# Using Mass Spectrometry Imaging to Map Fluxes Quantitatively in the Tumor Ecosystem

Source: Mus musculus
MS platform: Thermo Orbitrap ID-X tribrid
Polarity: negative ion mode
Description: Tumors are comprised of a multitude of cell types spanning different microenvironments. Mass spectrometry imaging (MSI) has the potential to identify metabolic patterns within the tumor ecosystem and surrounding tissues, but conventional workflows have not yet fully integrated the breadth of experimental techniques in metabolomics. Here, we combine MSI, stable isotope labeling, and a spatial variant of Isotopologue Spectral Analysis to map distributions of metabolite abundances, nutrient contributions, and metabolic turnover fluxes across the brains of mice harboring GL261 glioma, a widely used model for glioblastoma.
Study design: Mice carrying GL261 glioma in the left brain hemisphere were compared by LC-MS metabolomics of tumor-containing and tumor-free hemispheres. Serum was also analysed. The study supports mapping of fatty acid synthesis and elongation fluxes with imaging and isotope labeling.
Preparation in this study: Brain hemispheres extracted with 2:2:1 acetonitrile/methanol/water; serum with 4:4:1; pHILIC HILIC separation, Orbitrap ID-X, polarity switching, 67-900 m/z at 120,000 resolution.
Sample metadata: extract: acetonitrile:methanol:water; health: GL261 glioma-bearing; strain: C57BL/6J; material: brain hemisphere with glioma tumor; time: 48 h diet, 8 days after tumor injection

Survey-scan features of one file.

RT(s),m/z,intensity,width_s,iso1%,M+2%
397,532.157,4.4e4,9,29,-
399,273.038,4.9e4,10,-,-
399,171.005,3.7e4,9,-,-
400,117.019,4.7e5,3,-,-
404,78.959,4.9e5,16,-,-
404,177.040,3.8e4,7,-,-
406,117.019,1.8e6,7,4,-
406,73.029,8.4e4,9,-,-
407,323.029,4.0e5,9,7,1
407,94.981,3.5e5,18,-,-
407,104.035,2.4e5,9,3,-
407,237.062,2.0e5,11,6,-
407,74.025,1.1e5,11,-,-
407,214.046,7.3e4,9,-,-
409,214.049,9.2e5,9,5,1
409,103.040,1.9e5,20,4,3
409,91.022,1.3e5,35,-,-
411,78.959,4.2e5,11,-,-
411,229.012,2.2e5,9,4,-
411,225.100,1.2e5,9,8,-
411,163.025,1.1e5,5,3,-
411,487.100,5.9e4,9,13,-
411,168.991,3.7e4,5,-,-
413,75.009,5.1e4,5,2,-
413,129.019,5.0e4,11,5,-
415,147.028,5.3e4,14,-,-
416,89.024,2.7e5,14,3,-
416,134.018,2.4e5,9,15,1
416,75.009,7.8e4,7,1,-
416,135.018,5.1e4,9,4,-
418,133.012,5.9e5,7,-,-
418,558.064,3.0e5,11,10,3
418,78.959,1.4e5,9,-,-
420,606.074,7.9e5,9,13,3
420,267.036,5.2e4,7,8,-
422,78.959,4.6e5,5,-,-
422,96.969,2.3e5,9,-,-
422,78.958,6.7e4,5,-,-
422,302.534,6.4e4,9,6,-
422,275.125,4.4e4,9,11,-
424,347.040,3.4e5,9,7,1
424,89.025,2.0e5,9,-,-
426,194.946,2.9e5,6,1,2
426,140.011,2.0e5,6,3,1
429,78.959,3.7e6,7,0,1
429,194.947,6.6e5,9,0,1
429,140.012,3.6e5,13,2,1
429,292.924,2.9e5,9,-,-
429,176.936,2.6e5,9,-,-
429,237.989,8.9e4,11,-,-
429,158.925,4.2e4,7,-,-
433,426.022,5.8e5,9,5,1
433,140.010,4.5e4,7,12,4
433,133.012,3.8e4,7,-,-
433,524.002,3.4e4,11,13,-
435,78.959,2.8e6,13,-,-
437,103.040,1.4e5,9,-,-
437,179.056,1.2e5,5,-,-
437,134.017,7.2e4,11,18,-
438,89.024,1.1e5,9,3,-
438,76.970,7.8e4,16,-,-
438,196.895,6.4e4,24,-,-
438,333.060,4.4e4,9,10,-
440,254.914,4.6e4,11,-,-
440,236.903,3.6e4,9,-,-
442,133.014,4.1e6,9,4,-
442,179.056,7.3e5,7,5,1
442,115.004,2.0e5,11,3,-
442,321.064,9.8e4,9,10,-
442,161.045,4.5e4,9,4,-
442,174.957,3.7e4,17,-,-
444,133.012,4.6e5,7,4,-
444,277.033,1.8e5,9,3,1
444,174.947,6.9e4,9,-,-
444,163.025,6.5e4,9,5,-
446,259.023,2.7e5,11,4,1
447,94.981,3.0e5,33,-,-
447,91.022,1.3e5,17,-,-
447,207.015,4.2e4,13,5,-
449,445.053,1.1e5,11,8,2
453,103.040,2.0e5,11,-,-
453,116.928,3.7e4,10,-,-
455,289.033,3.6e4,10,7,-
457,78.959,2.7e5,13,-,-
457,221.060,6.8e4,12,7,3
457,193.035,4.3e4,12,5,-
457,194.906,3.6e4,17,-,-
459,565.047,4.0e5,10,10,2
459,94.981,2.9e5,10,-,-
459,89.024,1.3e5,28,3,-
459,76.970,7.4e4,8,-,-
459,174.041,4.1e4,13,-,-
459,221.030,3.9e4,10,7,-
461,78.959,2.3e5,13,-,-
461,103.040,2.2e5,15,-,-
465,362.050,7.6e5,12,11,1
465,384.033,3.5e4,12,9,-
469,94.981,3.0e5,21,-,-
469,118.998,1.2e5,6,3,-
469,76.970,7.9e4,8,-,-
470,149.009,5.0e5,12,4,1
474,94.981,3.0e5,14,-,-
474,103.040,2.3e5,10,-,-
474,91.022,1.5e5,29,-,-
474,259.023,1.0e5,21,6,2
474,76.970,7.6e4,23,-,-
476,174.957,3.4e4,33,-,-
478,505.989,2.7e5,10,7,2
478,116.928,4.6e4,8,-,-
480,96.960,3.8e4,10,-,-
482,94.981,2.9e5,10,-,-
482,91.022,1.4e5,12,-,-
482,88.988,8.2e4,13,-,-
486,189.004,4.2e4,6,6,-
486,151.038,3.5e4,12,10,-
488,303.083,4.4e5,12,10,1
488,88.988,4.1e5,10,2,1
488,285.073,1.7e5,12,9,1
490,96.970,4.1e4,10,-,-
490,138.971,3.3e4,13,-,-
492,89.024,1.3e5,35,-,-
492,611.144,8.9e4,10,13,5
492,295.067,3.8e4,10,9,-
494,156.946,2.0e5,8,-,-
494,401.051,5.3e4,8,11,3
496,282.953,4.0e4,10,-,-
496,79.957,3.9e4,8,-,-
497,96.960,1.2e6,8,-,-
497,174.956,7.2e5,6,1,1
497,194.927,4.5e5,6,-,-
497,78.959,3.9e5,8,-,-
497,98.956,6.1e4,8,-,-
499,96.959,1.7e5,8,-,-
499,86.975,4.0e4,8,-,-
501,78.959,6.1e5,8,-,-
501,272.924,1.3e5,12,-,-
503,156.946,9.8e5,12,1,1
503,78.959,6.5e5,27,-,-
503,264.943,5.9e4,8,-,-
505,103.040,1.7e5,8,-,-
505,191.019,1.4e5,10,7,5
505,91.022,1.3e5,15,-,-
505,174.954,1.2e5,8,-,-
505,166.975,4.1e4,6,-,-
507,350.920,3.1e5,135,2,1
507,526.885,4.8e4,21,4,-
509,174.957,1.4e6,19,1,1
509,191.019,6.2e5,6,2,1
509,86.975,4.6e4,31,-,-
511,76.970,5.1e4,25,-,-
513,103.040,1.8e5,17,4,-
513,442.017,8.3e4,10,8,2
515,191.020,1.3e6,8,7,1
515,207.014,4.6e4,8,-,-
521,207.015,1.0e5,8,4,-
526,221.030,1.0e5,10,6,-
528,274.882,5.7e4,19,-,-
528,116.928,3.5e4,46,-,-
530,174.957,1.1e6,29,1,1
530,338.988,5.4e5,10,5,2
530,78.959,5.0e5,29,0,1
530,103.040,1.9e5,21,-,-
530,177.004,1.2e5,8,4,-
530,133.014,8.8e4,8,4,1
530,514.953,7.7e4,10,5,2
534,76.970,4.5e4,17,-,-
538,78.959,4.3e5,11,-,-
538,462.067,1.0e5,10,10,2
538,230.530,9.3e4,10,15,-
540,264.952,5.9e4,11,3,2
544,91.022,1.4e5,42,-,-
545,76.970,4.9e4,11,-,-
547,78.959,4.2e5,13,-,-
547,91.022,1.5e5,11,-,-
547,89.024,1.1e5,9,-,-
547,579.027,4.6e4,11,13,3
551,191.020,8.0e4,35,-,-
555,103.040,2.1e5,19,-,-
559,78.959,4.0e5,13,-,-
559,94.981,1.9e5,21,-,-
559,91.022,1.6e5,25,-,-
563,94.981,1.8e5,12,-,-
568,156.946,6.2e5,14,1,-
570,78.959,3.7e5,10,-,-
572,103.040,2.2e5,18,-,-
572,89.024,1.2e5,52,3,-
572,76.970,5.0e4,27,-,-
576,89.024,1.1e5,14,3,-
584,103.040,2.3e5,27,-,-
586,78.959,3.7e5,21,-,-
588,91.022,1.6e5,23,-,-
588,76.970,4.5e4,12,-,-
592,320.062,1.3e5,10,7,1
592,496.026,4.1e4,12,13,3
592,302.052,4.0e4,12,12,-
602,174.957,8.7e5,37,-,-
602,156.946,6.0e5,12,1,-
603,78.959,3.3e5,8,-,-
603,94.981,1.7e5,10,-,-
609,156.946,5.8e5,8,-,-
609,89.024,1.1e5,20,3,27
611,78.959,3.5e5,45,-,-
611,103.040,2.3e5,20,-,-
611,91.022,1.6e5,24,-,-
611,76.970,4.5e4,12,-,-
611,191.020,3.5e4,123,-,-
611,526.885,3.5e4,183,-,-
615,91.022,1.5e5,10,-,-
615,89.024,1.0e5,14,3,29
627,94.981,1.9e5,16,-,-
629,174.957,7.7e5,29,1,1
629,156.946,5.5e5,27,1,-
629,234.924,9.7e4,199,1,2
631,196.939,6.0e4,148,-,-
631,76.970,4.7e4,22,-,-
631,93.001,3.3e4,8,-,-
633,89.024,1.1e5,14,-,-
635,194.906,3.6e4,10,-,-
637,116.928,5.1e4,10,-,-
639,91.022,1.6e5,12,-,-
643,76.970,4.4e4,10,-,-
645,103.040,2.4e5,26,-,-
645,91.022,1.7e5,24,-,-
651,103.040,2.3e5,14,-,-
651,94.981,1.9e5,25,-,-
654,174.954,1.0e5,21,-,-
660,174.957,7.7e5,23,-,-
660,156.946,5.3e5,47,-,-
660,103.040,2.3e5,14,-,-
666,78.959,3.1e5,23,-,-
666,76.970,4.2e4,14,-,-
670,103.040,2.2e5,10,-,-
672,103.040,2.2e5,6,-,-
678,174.957,7.4e5,12,-,-
684,89.024,1.1e5,20,4,29
686,174.957,7.0e5,18,-,-
686,93.001,3.5e4,59,-,-
696,93.001,3.9e4,16,-,-
697,78.959,2.6e5,8,-,-
697,103.040,2.5e5,29,-,-
697,89.024,1.1e5,22,-,-
697,76.970,4.4e4,27,-,-
711,78.959,2.9e5,63,-,-
711,94.981,2.0e5,59,-,-
711,91.022,1.9e5,55,-,-
711,89.024,1.2e5,12,-,-
711,174.954,7.5e4,8,-,-
711,76.970,4.8e4,14,-,-
711,93.001,4.1e4,59,-,-
713,174.957,7.2e5,18,-,-
713,156.946,4.9e5,28,-,-
727,91.022,1.9e5,70,-,-
743,174.957,7.2e5,25,-,-
749,156.946,5.3e5,37,-,-
749,103.040,2.7e5,25,-,-
749,89.024,1.2e5,58,-,-
750,91.022,1.9e5,17,2,-
750,94.981,1.7e5,14,-,-
762,196.939,6.6e4,74,-,-
764,103.040,2.5e5,17,-,-
764,94.981,1.6e5,15,-,-
779,196.939,1.0e5,18,-,-
779,89.024,9.7e4,8,-,-
781,100.985,7.5e4,10,-,-
781,144.975,5.0e4,8,-,-
783,103.040,2.4e5,28,-,-
783,94.981,1.7e5,30,-,-
785,144.975,1.8e5,6,-,-
785,188.939,1.3e5,6,-,-
787,166.957,3.2e5,8,5,-
787,122.967,1.8e5,10,-,-
787,162.960,1.7e5,11,-,-
787,184.968,4.5e4,12,-,-
791,188.939,7.3e5,7,-,-
791,76.970,4.5e4,34,-,-
791,122.966,3.7e4,15,10,10
793,150.962,5.6e4,9,-,-
795,122.968,4.4e5,14,1,1
795,164.978,1.1e5,11,3,-
795,190.955,4.8e4,16,-,-
795,96.988,4.7e4,11,-,-
797,228.932,9.3e5,14,2,1
797,166.957,8.9e5,13,2,1
797,188.939,8.4e5,11,2,1
797,162.960,6.9e5,16,1,1
797,100.986,5.7e5,16,1,1
797,334.896,5.4e5,14,3,1
797,294.904,5.0e5,14,3,2
797,400.868,4.4e5,14,4,2
797,144.975,4.3e5,18,2,1
797,268.925,3.8e5,14,2,1
797,272.922,1.1e5,14,3,2
797,347.886,1.1e5,14,3,-
797,440.860,9.0e4,14,4,3
797,367.882,8.1e4,14,5,-
797,258.913,6.2e4,22,-,-
797,204.971,5.7e4,14,-,-
797,506.832,5.5e4,13,6,-
797,202.953,4.8e4,13,-,-
797,612.797,3.8e4,14,10,-
797,270.943,3.6e4,14,-,-
797,99.006,3.5e4,15,-,-
798,184.968,1.7e5,16,2,2
798,196.939,1.4e5,20,-,-
798,100.985,6.8e4,14,9,7
798,140.978,4.8e4,14,-,-
798,256.927,3.8e4,14,-,-
802,162.958,6.5e4,16,-,-
804,100.986,4.2e5,7,-,-
805,196.939,1.6e5,7,1,-
805,116.959,5.4e4,11,-,-
805,244.906,5.4e4,7,-,-
805,182.931,5.2e4,6,-,-
805,160.949,5.1e4,6,-,-
807,103.040,2.2e5,15,-,-
807,91.022,1.8e5,25,-,-
807,94.981,1.7e5,17,6,3
807,89.024,9.1e4,11,-,-
807,310.878,4.1e4,9,-,-
809,78.959,1.5e5,10,-,-
809,204.913,9.8e4,8,-,-
811,116.959,2.9e5,8,-,-
811,182.931,1.2e5,10,2,6
811,138.941,5.0e4,12,-,-
811,260.880,3.9e4,8,-,-
813,220.887,9.3e4,10,-,-
815,212.912,1.1e5,16,-,-
817,116.960,5.4e5,14,1,7
817,160.949,5.3e5,8,2,7
817,236.861,1.7e5,16,1,18
817,198.905,1.2e5,16,1,12
819,72.970,8.5e4,19,-,-
821,76.970,3.6e4,14,-,-
825,212.913,1.2e5,16,-,-
827,78.959,1.9e5,16,-,-
831,174.957,5.1e5,20,-,-
833,156.946,3.5e5,20,-,-
833,156.944,4.9e4,10,-,-
833,196.938,4.8e4,8,-,-
837,103.040,2.5e5,24,-,-
837,89.024,1.0e5,32,3,2
837,76.970,3.7e4,12,-,-
839,78.959,2.3e5,58,-,-
839,116.928,4.1e4,10,-,-
841,216.925,4.2e4,124,-,-
843,174.957,6.0e5,24,-,-
845,234.936,3.4e4,128,-,-
849,103.040,2.5e5,8,-,-
861,78.959,2.0e5,10,-,-
861,94.981,1.7e5,52,-,-
861,89.024,1.1e5,18,-,-
863,76.970,3.5e4,22,-,-
865,103.039,4.6e4,26,-,-
871,89.024,1.1e5,18,3,-
873,174.957,5.9e5,20,-,-
873,156.946,4.0e5,26,-,-
873,103.040,2.7e5,26,-,-
875,93.001,4.4e4,68,-,-
877,103.040,2.5e5,12,-,-
877,116.928,4.7e4,8,-,-
879,91.022,2.0e5,20,-,-
889,89.024,1.0e5,20,-,-
893,91.022,2.1e5,6,3,3
895,103.040,2.6e5,32,-,-
895,78.959,2.0e5,12,-,-
895,89.024,1.1e5,28,-,-
897,156.946,4.0e5,28,-,-
897,94.981,1.6e5,36,-,-
899,91.022,1.9e5,26,3,3
903,78.959,2.0e5,36,-,-
905,174.957,5.6e5,14,-,-
907,91.022,1.9e5,10,-,-
911,78.959,2.0e5,12,-,-
911,93.001,4.6e4,26,-,-
913,103.040,2.7e5,8,-,-
913,91.022,2.0e5,16,-,-
913,76.970,3.4e4,40,-,-
915,91.022,2.0e5,12,-,-
919,91.022,1.7e5,10,-,-
923,156.946,3.9e5,8,-,-
925,103.040,2.6e5,16,-,-
925,94.981,1.6e5,18,-,-
937,94.981,1.4e5,14,-,-
939,94.981,1.5e5,10,-,-
942,103.040,2.5e5,14,-,-
942,350.920,9.4e4,119,-,-
952,94.981,1.8e5,18,-,-
954,103.040,2.8e5,12,-,-
